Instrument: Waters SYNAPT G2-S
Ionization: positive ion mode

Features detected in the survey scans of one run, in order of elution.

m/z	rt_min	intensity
337.162	1.30	5.9e2
317.154	1.30	5.9e2
231.080	1.30	5.9e2
152.033	1.30	5.7e2
220.097	1.30	5.3e2
168.079	1.30	5.2e2
176.071	1.30	5.0e2
476.111	1.30	5.0e2
285.111	1.30	4.8e2
295.165	1.30	4.7e2
150.066	1.30	4.6e2
170.045	1.30	4.5e2
376.265	1.30	4.3e2
427.136	1.30	4.1e2
321.058	1.32	2.1e3
248.126	1.32	1.9e3
417.131	1.32	1.9e3
194.117	1.32	1.7e3
170.093	1.32	1.5e3
309.109	1.32	1.5e3
411.197	1.32	1.4e3
455.166	1.32	1.2e3
397.163	1.32	1.1e3
227.101	1.32	1.1e3
267.137	1.32	1.0e3
272.112	1.32	9.6e2
270.095	1.32	9.5e2
300.085	1.32	9.4e2
321.167	1.32	9.1e2
301.212	1.32	9.0e2
173.092	1.32	8.8e2
230.090	1.32	8.6e2
194.102	1.32	8.2e2
219.115	1.32	8.2e2
205.098	1.32	8.1e2
189.093	1.32	8.0e2
330.226	1.32	7.7e2
269.112	1.32	7.7e2
240.085	1.32	7.7e2
309.146	1.32	7.6e2
275.125	1.32	7.5e2
187.108	1.32	7.0e2
230.101	1.32	6.8e2
223.094	1.32	6.8e2
328.211	1.32	6.6e2
373.240	1.32	6.4e2
221.091	1.32	6.3e2
176.107	1.32	5.9e2
236.091	1.32	5.8e2
269.134	1.32	5.8e2
404.111	1.32	5.7e2
423.141	1.32	5.6e2
261.097	1.32	5.6e2
339.122	1.32	5.5e2
431.146	1.32	5.2e2
195.101	1.32	5.1e2
370.221	1.32	4.9e2
269.150	1.32	4.8e2
125.096	1.32	4.7e2
132.066	1.32	4.3e2
140.035	1.32	4.2e2
238.105	1.33	2.3e3
130.086	1.33	1.8e3
197.103	1.33	1.7e3
429.132	1.33	1.5e3
119.035	1.33	1.4e3
195.148	1.33	1.4e3
178.107	1.33	1.2e3
179.081	1.33	1.1e3
246.022	1.33	1.0e3
121.065	1.33	1.0e3
248.101	1.33	9.6e2
553.292	1.33	9.5e2
229.118	1.33	8.6e2
152.082	1.33	8.1e2
246.110	1.33	8.0e2
309.167	1.33	7.6e2
359.167	1.33	7.5e2
290.135	1.33	7.1e2
409.163	1.33	7.0e2
350.122	1.33	6.7e2
395.148	1.33	6.4e2
123.079	1.33	6.2e2
279.121	1.33	5.9e2
246.116	1.33	5.9e2
251.126	1.33	5.7e2
283.103	1.33	5.6e2
356.242	1.33	5.3e2
273.058	1.33	5.3e2
217.123	1.33	5.2e2
253.141	1.33	4.2e2
257.112	1.35	1.8e3
187.123	1.35	1.3e3
284.330	1.35	1.2e3
423.085	1.35	1.1e3
138.055	1.35	1.0e3
143.082	1.35	8.3e2
514.531	1.35	6.7e2
222.019	1.35	6.6e2
194.127	1.35	6.1e2
245.120	1.35	5.8e2
186.124	1.35	5.4e2
240.268	1.35	4.7e2
172.133	1.38	1.5e3
159.008	1.38	1.2e3
403.116	1.38	1.0e3
178.122	1.38	8.9e2
391.117	1.38	8.0e2
382.257	1.38	6.5e2
244.117	1.40	1.9e3
252.107	1.40	1.0e3
278.044	1.40	9.2e2
146.081	1.40	8.0e2
119.085	1.40	7.1e2
175.148	1.40	7.1e2
189.127	1.40	6.7e2
175.123	1.40	5.3e2
334.337	1.40	5.0e2
133.076	1.40	4.7e2
154.086	1.40	4.7e2
192.138	1.41	1.1e3
308.103	1.41	9.9e2
148.112	1.41	7.2e2
458.470	1.41	6.5e2
147.044	1.41	5.6e2
383.111	1.43	1.8e3
151.123	1.43	1.2e3
207.149	1.43	9.2e2
208.063	1.43	8.0e2
158.117	1.43	7.1e2
127.123	1.43	6.6e2
522.350	1.43	4.0e2
127.039	1.45	1.9e3
163.123	1.45	1.0e3
174.076	1.45	5.4e2
239.175	1.45	5.0e2
437.161	1.47	7.3e2
244.104	1.47	6.7e2
154.061	1.47	4.9e2
114.092	1.47	4.9e2
520.337	1.48	1.1e3
207.115	1.48	6.9e2
212.164	1.48	5.0e2
167.071	1.50	1.1e3
496.338	1.50	9.6e2
283.073	1.50	5.8e2
384.114	1.50	5.1e2
200.108	1.50	4.6e2
397.069	1.52	1.4e3
132.102	1.52	1.3e3
210.087	1.52	4.6e2
124.040	1.52	4.3e2
191.124	1.52	3.9e2
142.068	1.53	4.9e2
238.150	1.53	4.2e2
145.101	1.53	4.1e2
147.092	1.55	1.2e3
152.107	1.55	1.2e3
143.088	1.55	5.9e2
445.111	1.55	4.7e2
253.158	1.55	4.2e2
185.066	1.55	3.8e2
210.185	1.57	9.6e2
122.048	1.57	8.2e2
137.107	1.57	7.6e2
419.132	1.57	7.2e2
146.118	1.57	5.1e2
486.501	1.57	4.4e2
331.070	1.59	1.1e3
106.029	1.59	8.7e2
448.096	1.59	5.3e2
297.122	1.59	3.9e2
152.068	1.60	5.0e2
140.053	1.62	2.2e3
218.012	1.62	1.0e3
136.048	1.62	6.2e2
135.092	1.62	5.8e2
167.069	1.65	7.3e2
377.099	1.65	5.2e2
212.033	1.67	6.0e2
170.117	1.67	5.1e2
209.116	1.67	4.1e2
174.022	1.67	3.8e2
193.133	1.68	1.5e3
185.070	1.68	1.1e3
164.106	1.68	5.4e2
377.102	1.68	4.7e2
242.138	1.70	4.0e2
104.107	1.72	2.1e3
410.179	1.72	1.6e3
210.185	1.72	8.5e2
149.071	1.72	6.9e2
136.049	1.72	5.7e2
300.216	1.73	1.2e3
212.036	1.73	4.0e2
181.133	1.75	8.2e2
374.255	1.75	5.0e2
169.133	1.77	1.1e3
115.063	1.77	7.8e2
411.182	1.77	5.0e2
